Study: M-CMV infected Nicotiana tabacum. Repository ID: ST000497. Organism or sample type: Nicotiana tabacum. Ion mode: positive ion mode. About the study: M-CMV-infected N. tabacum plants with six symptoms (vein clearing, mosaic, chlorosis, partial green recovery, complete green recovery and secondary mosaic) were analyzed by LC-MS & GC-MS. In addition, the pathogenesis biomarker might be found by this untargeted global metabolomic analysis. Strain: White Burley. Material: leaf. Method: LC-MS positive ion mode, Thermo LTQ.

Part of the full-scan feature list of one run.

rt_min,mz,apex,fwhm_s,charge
5.21,243.2,1.6e4,2,-
5.21,847.7,1.5e4,4,-
5.21,521.1,5.8e4,2,-
5.21,299.4,4.5e4,2,-
5.21,197.4,2.7e4,3,-
5.21,876.9,2.2e4,3,-
5.21,300.4,1.9e4,5,-
5.21,782.0,1.8e4,4,-
5.21,368.5,1.7e4,7,-
5.21,561.3,1.3e4,2,-
5.22,830.6,6.2e4,2,1
5.22,733.8,2.3e4,4,-
5.22,986.7,1.7e4,3,-
5.23,374.1,4.7e4,2,-
5.23,726.5,3.2e4,2,-
5.23,665.7,1.7e4,6,-
5.23,456.5,4.8e4,2,-
5.23,739.2,4.0e4,2,-
5.23,879.9,2.7e4,7,-
5.23,741.2,2.7e4,4,-
5.23,518.4,1.9e4,2,-
5.23,363.2,1.8e4,1,-
5.23,757.6,1.4e4,4,-
5.23,767.1,1.4e4,3,-
5.23,814.4,1.3e4,5,-
5.24,344.5,5.2e4,2,-
5.24,375.4,4.8e4,2,-
5.24,397.3,2.2e4,2,-
5.24,806.9,1.7e4,5,-
5.24,367.3,1.7e4,6,-
5.24,179.3,1.3e4,2,-
5.25,330.3,4.7e4,2,-
5.25,995.5,3.6e4,7,-
5.25,684.3,3.1e4,2,-
5.25,992.5,3.0e4,3,1
5.25,667.7,2.8e4,2,-
5.25,321.5,2.8e4,3,-
5.25,846.2,2.7e4,4,-
5.25,379.4,2.1e4,3,-
5.25,651.6,1.7e4,2,-
5.25,414.4,1.4e4,6,-
5.25,787.9,1.3e4,4,-
5.25,293.3,7.2e4,2,-
5.25,315.4,6.1e4,2,-
5.25,310.2,4.7e4,2,-
5.25,954.0,3.1e4,4,-
5.25,294.3,3.0e4,2,-
5.25,440.1,2.5e4,4,-
5.25,316.5,2.3e4,3,-
5.25,629.6,2.2e4,8,-
5.25,878.3,2.2e4,1,1
5.25,105.1,2.1e4,14,-
5.25,825.0,1.9e4,2,-
5.25,773.0,1.6e4,2,1
5.25,277.3,1.4e4,2,-
5.25,853.8,1.4e4,2,-
5.25,722.8,1.4e4,5,-
5.26,724.4,5.3e4,2,1
5.26,761.7,4.1e4,2,1
5.26,759.5,3.6e4,2,-
5.26,478.3,2.4e4,2,-
5.26,716.0,2.1e4,3,-
5.26,483.5,2.0e4,4,-
5.26,553.7,1.9e4,2,-
5.26,925.6,1.7e4,4,1
5.26,756.4,1.6e4,2,-
5.26,758.2,1.4e4,2,-
5.26,613.3,1.3e4,3,-
5.26,917.8,1.3e4,3,-
5.26,101.1,1.3e4,31,-
5.26,599.2,1.3e4,2,-
5.26,631.9,1.3e4,3,-
5.27,856.0,6.6e4,4,-
5.27,769.3,3.6e4,2,-
5.27,356.3,2.9e4,2,-
5.27,160.6,2.9e4,2,-
5.27,901.8,2.0e4,2,-
5.27,286.5,1.8e4,4,-
5.27,609.9,1.8e4,3,-
5.27,786.0,1.6e4,5,-
5.27,851.7,1.6e4,2,-
5.27,798.0,1.4e4,5,-
5.27,122.2,1.3e4,9,-
5.27,947.0,1.3e4,4,-
5.27,668.2,4.7e4,2,-
5.27,355.2,2.8e4,6,-
5.27,824.7,2.1e4,4,-
5.27,741.6,1.9e4,3,-
5.27,890.0,1.8e4,11,-
5.27,854.2,1.4e4,4,-
5.27,768.8,1.4e4,3,-
5.27,915.9,1.4e4,3,-
5.28,673.6,6.5e4,2,1
5.28,738.3,4.1e4,3,1
5.28,383.6,2.6e4,4,-
5.28,382.6,1.8e4,4,-
5.28,889.2,1.8e4,6,-
5.28,812.8,1.7e4,2,-
5.28,760.6,1.6e4,4,-
5.28,615.5,1.5e4,5,-
